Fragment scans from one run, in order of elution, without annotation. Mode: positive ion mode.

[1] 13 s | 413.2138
LARGE (over 20%): [196.8774; 212.8512; 214.8494; 180.9042; 320.8095; 174.8964]
MEDIUM (5 to 20%): [234.8355; 198.8767; 338.8181; 352.7582]

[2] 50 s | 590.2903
LARGE (over 20%): [127.0866; 244.1300; 155.0820; 226.1191; 590.2902; 129.1011]
MEDIUM (5 to 20%): [252.1353; 147.0780; 152.0553; 561.7810]

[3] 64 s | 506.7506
LARGE (over 20%): [506.7503; 127.0862; 155.0836; 442.7222]
MEDIUM (5 to 20%): [484.2418; 443.2234; 244.1287; 70.0653; 498.2362; 147.0772]

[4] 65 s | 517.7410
LARGE (over 20%): [517.7408; 509.2296; 514.7322; 515.2368; 372.1590; 509.7306]
MEDIUM (5 to 20%): [155.0813; 266.1097; 496.7325; 127.0869]

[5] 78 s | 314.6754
LARGE (over 20%): [180.0879; 272.1713; 175.1189]
MEDIUM (5 to 20%): [181.0910; 130.9987; 70.0651]
SMALL (up to 5%): [86.0968; 110.0707]

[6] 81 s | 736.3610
LARGE (over 20%): [736.3608; 110.0718]
MEDIUM (5 to 20%): [197.1036; 727.8514; 585.2977; 644.0099; 607.8095; 728.3556; 214.1291; 257.1246]

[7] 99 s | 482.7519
LARGE (over 20%): [226.1207; 197.1062; 468.2709; 130.0512; 214.1286; 147.0761; 155.0819; 479.2374; 198.1240; 127.0866]

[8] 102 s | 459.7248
LARGE (over 20%): [459.7247; 335.1573; 155.0819; 335.6548; 456.7154; 344.1598; 213.1240; 457.2139; 448.7086]
MEDIUM (5 to 20%): [392.6882]

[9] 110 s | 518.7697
LARGE (over 20%): [155.0820; 127.0867; 244.1301; 205.0992; 380.2320; 147.0754]
MEDIUM (5 to 20%): [252.1375; 253.1195; 167.1177; 283.1766]

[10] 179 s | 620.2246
LARGE (over 20%): [540.0062; 477.9882; 558.0163]
MEDIUM (5 to 20%): [393.9738; 455.9875; 415.9714; 475.9944; 541.0088; 413.9794; 331.9554]

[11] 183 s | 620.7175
LARGE (over 20%): [540.0064; 477.9895; 558.0167; 475.9930]
MEDIUM (5 to 20%): [393.9700; 455.9893; 415.9747; 413.9789; 438.2356; 541.0088]

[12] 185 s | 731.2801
LARGE (over 20%): [548.2327; 661.3157; 433.2056; 175.1202; 304.1620; 682.2935; 428.1412; 682.7910; 199.0712; 556.2000]

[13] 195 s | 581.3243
LARGE (over 20%): [279.1344; 309.6898; 261.1638; 327.2144]
MEDIUM (5 to 20%): [310.1917; 214.1309; 280.1382; 70.0648; 247.1662; 197.1031]

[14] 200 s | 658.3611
LARGE (over 20%): [279.1342; 386.7273; 338.2009; 435.2538]
MEDIUM (5 to 20%): [387.2277; 280.1371; 368.2050; 544.2768; 338.7030; 435.7545]

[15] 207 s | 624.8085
LARGE (over 20%): [622.0286]
MEDIUM (5 to 20%): [623.0326; 540.0048]
SMALL (up to 5%): [477.9898]

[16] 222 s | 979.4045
LARGE (over 20%): [203.1393; 582.2535; 86.0960; 500.3072; 453.2110; 298.1764; 254.1132; 185.0927; 697.2805; 280.1657]

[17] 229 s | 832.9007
LARGE (over 20%): [229.1548; 355.1614; 583.3081]
MEDIUM (5 to 20%): [227.1034; 230.1581; 244.1287; 584.3099; 356.1649; 339.2037; 446.2037]

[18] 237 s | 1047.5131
LARGE (over 20%): [244.1296]
MEDIUM (5 to 20%): [389.1806; 245.1315; 355.1633; 147.0758; 614.2928; 279.1350; 261.1258; 226.1186; 227.1063]

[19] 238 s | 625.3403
LARGE (over 20%): [622.0290; 623.0308]
MEDIUM (5 to 20%): [540.0062; 477.9888]
SMALL (up to 5%): [558.0164]

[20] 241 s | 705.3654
LARGE (over 20%): [225.0996; 155.0817; 235.1194; 426.2023; 245.1296; 399.2621; 217.1331; 268.1653; 197.1044; 110.0715]

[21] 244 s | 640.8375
LARGE (over 20%): [263.1390; 323.1721; 136.0754]
MEDIUM (5 to 20%): [70.0659; 264.1426; 533.3057; 505.3155; 212.1398; 585.3038; 434.2808]

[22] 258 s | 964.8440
LARGE (over 20%): [376.1877; 473.2413; 667.3450; 474.2452; 570.2893; 861.4548; 279.1355; 217.1359; 668.3512; 323.1725]

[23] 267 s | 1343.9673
LARGE (over 20%): [729.3937; 535.2867; 438.2340; 730.3937; 632.3408; 1016.0378]
MEDIUM (5 to 20%): [614.3300; 1015.5367; 1306.6970; 1016.5425]

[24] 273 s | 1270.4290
LARGE (over 20%): [729.3940; 535.2876; 730.3967; 696.3705; 438.2360; 632.3394; 614.3301; 1121.5923; 697.3749]
MEDIUM (5 to 20%): [1024.5258]

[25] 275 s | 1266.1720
LARGE (over 20%): [729.3932; 535.2870; 438.2369; 696.3745; 730.3964; 632.3407; 614.3312]
MEDIUM (5 to 20%): [536.2911; 1024.5253; 195.1134]

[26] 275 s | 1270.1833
LARGE (over 20%): [729.3922; 535.2872; 696.3718; 438.2355; 730.3994; 632.3401; 614.3295]
MEDIUM (5 to 20%): [1121.5895; 1018.5375; 1024.5229]

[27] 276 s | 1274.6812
LARGE (over 20%): [729.3934; 696.3723; 535.2867; 1121.9241; 438.2344; 1121.5902; 730.3969; 1122.2557; 632.3393; 614.3301]

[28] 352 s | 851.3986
LARGE (over 20%): [437.1944; 119.0858; 289.1443; 135.0806; 415.2110; 416.2148; 120.0887; 438.1984]
MEDIUM (5 to 20%): [281.1405; 417.2196]

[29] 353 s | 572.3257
LARGE (over 20%): [289.1447; 120.9565; 311.1267]
MEDIUM (5 to 20%): [290.1476; 142.9384; 307.1531; 291.1443]

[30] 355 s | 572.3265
LARGE (over 20%): [289.1451; 120.9564; 311.1258]
MEDIUM (5 to 20%): [142.9397; 290.1477]

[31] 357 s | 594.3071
LARGE (over 20%): [311.1269]
MEDIUM (5 to 20%): [312.1304; 142.9389; 313.1238]
SMALL (up to 5%): [329.1372]

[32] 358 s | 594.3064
LARGE (over 20%): [311.1270]
MEDIUM (5 to 20%): [312.1310; 142.9389]
SMALL (up to 5%): [313.1275; 329.1385]

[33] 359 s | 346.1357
LARGE (over 20%): [136.9219; 154.9325; 172.9433]
MEDIUM (5 to 20%): [138.9181; 341.1298; 190.9516; 323.1191]
SMALL (up to 5%): [225.1526]

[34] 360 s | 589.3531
LARGE (over 20%): [289.1449; 311.1272; 120.9568]
MEDIUM (5 to 20%): [142.9394; 290.1464; 341.1309]
SMALL (up to 5%): [172.9443; 307.1520; 323.1248]

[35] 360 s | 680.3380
LARGE (over 20%): [397.1579; 415.1682; 246.9798; 228.9704; 398.1594; 416.1692]
MEDIUM (5 to 20%): [622.0265; 443.0668; 311.1227; 593.2488]

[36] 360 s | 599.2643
LARGE (over 20%): [311.1272; 312.1295]
MEDIUM (5 to 20%): [142.9383; 313.1241; 599.2668; 329.1365]

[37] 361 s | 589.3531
LARGE (over 20%): [311.1272; 289.1453; 120.9563]
MEDIUM (5 to 20%): [142.9388; 290.1486; 341.1301; 291.1435]
SMALL (up to 5%): [307.1545; 136.9236; 558.0168]

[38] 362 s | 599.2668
LARGE (over 20%): [311.1270; 142.9396; 312.1306]
MEDIUM (5 to 20%): [313.1237; 599.2662; 329.1363]

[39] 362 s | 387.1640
LARGE (over 20%): [136.9215; 154.9323; 172.9436; 341.1290; 190.9533; 323.1234; 305.1087]
MEDIUM (5 to 20%): [359.1391; 306.1129; 156.9294]

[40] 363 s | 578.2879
LARGE (over 20%): [311.1278; 142.9390]
MEDIUM (5 to 20%): [312.1309; 313.1265]
SMALL (up to 5%): [329.1378]

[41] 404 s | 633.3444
LARGE (over 20%): [339.1584; 142.9390; 340.1631]
MEDIUM (5 to 20%): [341.1551]
SMALL (up to 5%): [357.1681]

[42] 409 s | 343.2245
LARGE (over 20%): [341.2633; 323.2519]
MEDIUM (5 to 20%): [264.2675; 324.2576; 297.2375; 184.0730; 140.0406; 325.2464; 98.9822]
SMALL (up to 5%): [185.0757]

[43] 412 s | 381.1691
LARGE (over 20%): [381.1711; 184.9492]
MEDIUM (5 to 20%): [140.9608; 135.0023]

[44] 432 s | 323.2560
LARGE (over 20%): [321.3272; 186.2212; 96.0701; 109.0766; 306.2931]

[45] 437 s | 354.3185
LARGE (over 20%): [184.0733; 264.2698; 124.9996]
MEDIUM (5 to 20%): [265.2715; 185.0793; 166.0633]
SMALL (up to 5%): [86.0952]

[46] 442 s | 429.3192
LARGE (over 20%): [429.3195]
MEDIUM (5 to 20%): [311.2936]
SMALL (up to 5%): [184.0736; 355.2222; 351.2860]

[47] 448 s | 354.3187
LARGE (over 20%): [184.0736; 264.2691; 124.9995]
MEDIUM (5 to 20%): [86.0957; 265.2752; 185.0750]
SMALL (up to 5%): [82.0640]

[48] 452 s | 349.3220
LARGE (over 20%): [184.0730; 349.3212; 264.2690]
MEDIUM (5 to 20%): [125.0000; 135.0912; 265.2711]
SMALL (up to 5%): [139.0871; 96.0824]

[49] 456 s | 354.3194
LARGE (over 20%): [184.0731; 264.2686; 125.0002]
MEDIUM (5 to 20%): [265.2717; 86.0964; 185.0785; 230.1400]
SMALL (up to 5%): [98.9862; 148.0875]

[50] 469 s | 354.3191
LARGE (over 20%): [184.0733; 264.2691]
MEDIUM (5 to 20%): [124.9993; 265.2745; 185.0751; 86.0967; 256.2637; 99.0625]
SMALL (up to 5%): [230.1392]

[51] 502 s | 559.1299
LARGE (over 20%): [559.1298; 357.0679]
MEDIUM (5 to 20%): [223.0644; 287.0104; 225.0570; 355.0716; 299.0612; 301.0584; 224.0627; 285.0121]

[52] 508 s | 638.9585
LARGE (over 20%): [447.3011; 505.3360; 563.3758; 175.1352; 448.2989; 389.2505; 621.4115]

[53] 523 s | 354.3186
LARGE (over 20%): [184.0734]
MEDIUM (5 to 20%): [125.0014; 264.2739; 75.0250; 185.0759; 86.0978; 95.0850]
SMALL (up to 5%): [61.0133]

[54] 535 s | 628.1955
LARGE (over 20%): [355.0701; 223.0640; 356.0717; 299.0628; 285.0113; 359.0305; 225.0439; 371.1008]
MEDIUM (5 to 20%): [357.0686; 266.9993]

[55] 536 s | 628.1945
LARGE (over 20%): [355.0706; 223.0640; 299.0620; 285.0104; 356.0720; 225.0443; 281.0516; 267.0000; 359.0284; 357.0682]

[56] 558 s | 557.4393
LARGE (over 20%): [557.4385]
MEDIUM (5 to 20%): [144.9350]
SMALL (up to 5%): [299.0610; 142.9374; 226.0457; 181.0844; 355.0678]

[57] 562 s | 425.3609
LARGE (over 20%): [425.3604]
MEDIUM (5 to 20%): [184.0736; 267.1194; 209.0818]

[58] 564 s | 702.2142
LARGE (over 20%): [184.0736; 355.0703; 223.0635]
MEDIUM (5 to 20%): [299.0623; 356.0707; 359.0290; 285.0101; 281.0523; 371.1013; 341.0181]

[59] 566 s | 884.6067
LARGE (over 20%): [884.6065]
SMALL (up to 5%): [184.0736]

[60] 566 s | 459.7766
LARGE (over 20%): [264.2691]
MEDIUM (5 to 20%): [265.2750; 252.2678; 236.9908; 339.2054; 218.9803; 282.2772; 341.2024; 279.0009; 176.9699]

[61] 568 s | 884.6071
LARGE (over 20%): [884.6064]
SMALL (up to 5%): [538.5239; 283.0204; 539.5249; 184.0738; 557.5363; 305.9826; 881.4797; 882.4935; 556.5284]

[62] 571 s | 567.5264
LARGE (over 20%): [567.5244]
MEDIUM (5 to 20%): [564.6094]
SMALL (up to 5%): [253.2658; 293.2576; 282.2792; 565.6121; 277.2644; 431.4019; 310.3112; 413.3893]

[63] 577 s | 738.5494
LARGE (over 20%): [738.5489; 184.0736]
SMALL (up to 5%): [164.0086; 603.5369; 185.0772; 120.9655; 601.5174; 736.5195; 599.5413; 693.4808]

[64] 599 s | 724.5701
LARGE (over 20%): [724.5706]
SMALL (up to 5%): [544.5086; 361.2750; 184.0726; 668.5001; 364.2582; 587.5356; 203.1796]

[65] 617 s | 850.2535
LARGE (over 20%): [355.0706; 356.0717; 299.0626; 359.0289; 371.1019; 357.0694; 223.0632; 281.0516]
MEDIUM (5 to 20%): [429.0901; 285.0099]

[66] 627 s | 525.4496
LARGE (over 20%): [525.4491; 250.2549]
MEDIUM (5 to 20%): [522.5944; 268.2624; 251.2551; 523.6005; 264.2730]
SMALL (up to 5%): [238.2499]

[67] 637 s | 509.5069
LARGE (over 20%): [254.2488; 282.2800; 283.2846; 310.3136; 226.2162]
MEDIUM (5 to 20%): [299.3091; 281.2968; 507.3384; 253.2657; 255.2533]

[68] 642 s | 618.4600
LARGE (over 20%): [560.5013; 561.5045]
MEDIUM (5 to 20%): [540.0065; 477.9868; 80.9477; 562.5105]
SMALL (up to 5%): [393.9723; 558.0153]

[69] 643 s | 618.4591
LARGE (over 20%): [560.5031; 561.5048; 540.0053]
MEDIUM (5 to 20%): [477.9887; 80.9471; 558.0140; 562.5146; 393.9731; 615.5740]
SMALL (up to 5%): [82.9447]

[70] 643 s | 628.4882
LARGE (over 20%): [560.5013; 561.5056]
MEDIUM (5 to 20%): [562.5037; 355.0723]
SMALL (up to 5%): [356.0710]

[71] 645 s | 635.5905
LARGE (over 20%): [635.5882]
MEDIUM (5 to 20%): [633.5077; 633.4583]
SMALL (up to 5%): [633.1566; 293.2586; 633.4195; 123.1169; 277.2654; 264.2685; 349.1634]

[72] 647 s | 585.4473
LARGE (over 20%): [585.4464]
MEDIUM (5 to 20%): [558.0114; 209.0805; 583.5001; 582.5157; 529.4080; 239.1261]

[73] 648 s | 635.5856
LARGE (over 20%): [635.5867]
MEDIUM (5 to 20%): [361.3251; 633.4315; 633.4938]
SMALL (up to 5%): [632.5577; 633.1524; 283.2641; 345.3263; 137.0578; 297.2790]

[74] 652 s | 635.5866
LARGE (over 20%): [635.5900]
MEDIUM (5 to 20%): [633.4489]
SMALL (up to 5%): [617.5802; 311.2925; 632.5605; 361.3218; 283.2701; 253.2675; 633.1533; 345.3261]

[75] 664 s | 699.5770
LARGE (over 20%): [699.5751]
SMALL (up to 5%): [577.5265; 355.0720; 697.6469; 267.0030; 281.0499; 562.5218; 639.4886; 697.4795; 80.9489]

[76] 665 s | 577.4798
LARGE (over 20%): [577.4789]
MEDIUM (5 to 20%): [282.2787; 575.4119; 575.5460; 262.2572; 574.5180]

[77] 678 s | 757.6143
LARGE (over 20%): [757.6179]
MEDIUM (5 to 20%): [578.5877]
SMALL (up to 5%): [284.2943; 641.5144; 596.6050; 642.5171; 312.3290; 579.5891; 597.6061; 615.4957]

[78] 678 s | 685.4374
LARGE (over 20%): [685.4343; 615.4964]
MEDIUM (5 to 20%): [618.5421; 616.4949; 683.5777]
SMALL (up to 5%): [682.5585; 683.3666; 683.5411]

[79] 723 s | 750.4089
LARGE (over 20%): [709.3809; 711.3807; 710.3842]
MEDIUM (5 to 20%): [712.3832]

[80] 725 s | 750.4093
LARGE (over 20%): [709.3814; 710.3848; 711.3815]
MEDIUM (5 to 20%): [712.3837]
SMALL (up to 5%): [361.2737]

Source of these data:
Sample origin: Homo sapiens
Acquired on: maXis
Extract: methanol
Material: saliva
Treatment: before tooth brushing
Time: time point 1
Title: SEED - Saliva Metabolomics
Keywords: SEED, Saliva
